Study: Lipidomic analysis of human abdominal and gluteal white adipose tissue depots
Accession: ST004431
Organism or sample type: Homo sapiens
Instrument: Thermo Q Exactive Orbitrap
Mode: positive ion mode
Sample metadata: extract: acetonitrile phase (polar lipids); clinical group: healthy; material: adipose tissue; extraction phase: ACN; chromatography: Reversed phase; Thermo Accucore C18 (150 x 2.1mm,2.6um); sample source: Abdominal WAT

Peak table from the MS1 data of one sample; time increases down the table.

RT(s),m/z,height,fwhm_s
500,467.3177,3.6e5,13
500,734.4981,2.7e5,11
500,462.3626,2.5e5,16
500,445.3359,1.3e5,13
500,654.2486,8.9e4,11
500,490.3932,7.3e4,13
500,355.0705,6.9e4,16
502,784.5142,3.8e5,11
502,852.5579,1.3e5,13
502,497.3617,1.1e5,35
502,409.2723,4.9e4,11
505,546.4894,2.0e5,48
505,765.5147,1.4e5,13
505,475.3797,7.9e4,37
508,726.5049,1.4e5,13
508,777.5845,6.3e4,19
508,270.2149,5.8e4,88
508,340.9321,4.8e4,24
510,576.4668,5.1e5,16
510,569.3648,2.7e5,19
510,742.5394,1.8e5,19
510,832.5129,8.6e4,16
510,417.3467,6.9e4,115
510,476.3088,6.0e4,123
510,370.2955,5.5e4,59
510,557.4456,5.4e4,32
513,810.5295,4.8e5,27
513,569.3859,4.2e5,16
513,782.4967,3.9e5,11
513,971.7325,2.9e5,11
513,564.4305,2.6e5,16
513,791.5299,1.7e5,13
513,804.4765,1.6e5,11
513,856.5863,1.2e5,16
513,585.3599,1.2e5,11
513,836.5448,1.1e5,21
513,592.4613,9.6e4,11
513,446.8890,7.5e4,161
513,859.5173,6.8e4,11
513,308.2802,5.9e4,158
513,479.2627,5.7e4,115
513,452.2348,5.3e4,86
513,270.3162,4.9e4,137
516,978.8347,3.3e5,11
516,774.5664,2.1e5,16
516,439.8170,6.6e4,195
516,389.5889,6.4e4,46
516,575.5045,5.3e4,19
518,502.4110,5.6e4,46
518,507.1391,5.3e4,46
518,760.8235,4.6e4,43
521,752.5213,3.1e5,24
521,628.5526,1.0e5,374
521,874.5575,8.0e4,16
521,628.4992,5.6e4,176
521,375.8448,4.9e4,19
521,287.1492,4.8e4,30
524,828.5528,2.9e5,22
524,339.2897,1.5e5,27
524,756.6270,5.7e4,11
524,298.2463,5.3e4,80
524,521.8503,5.0e4,35
526,1194.8211,3.7e5,11
526,494.5671,2.3e5,19
526,808.5168,1.7e5,27
526,830.4942,6.7e4,21
526,424.2033,4.7e4,32
529,755.5601,2.6e5,11
529,374.0638,6.9e4,198
529,395.2888,5.6e4,51
529,349.0606,5.3e4,43
529,285.2986,5.2e4,24
532,742.5639,4.0e5,11
532,727.5778,1.7e5,21
532,698.5005,1.0e5,13
532,538.5574,6.7e4,11
532,257.1369,6.4e4,139
532,316.2124,5.1e4,40
534,409.3112,2.5e5,11
534,481.4742,1.1e5,11
534,336.1294,9.3e4,155
534,475.3109,5.9e4,118
534,579.4266,5.7e4,27
534,363.3110,4.7e4,35
534,385.2350,4.5e4,21
537,425.2158,1.6e5,369
537,511.3778,7.2e4,13
537,353.2691,5.7e4,21
537,409.2724,5.5e4,40
537,709.8262,4.8e4,21
540,764.5240,4.6e5,19
540,802.5375,4.5e5,16
540,634.8775,1.6e5,240
540,299.1108,1.5e5,155
540,372.0667,7.3e4,201
542,498.9025,3.4e5,286
542,702.8651,1.0e5,222
542,738.5447,9.3e4,48
542,268.2124,7.7e4,457
542,872.5406,6.6e4,13
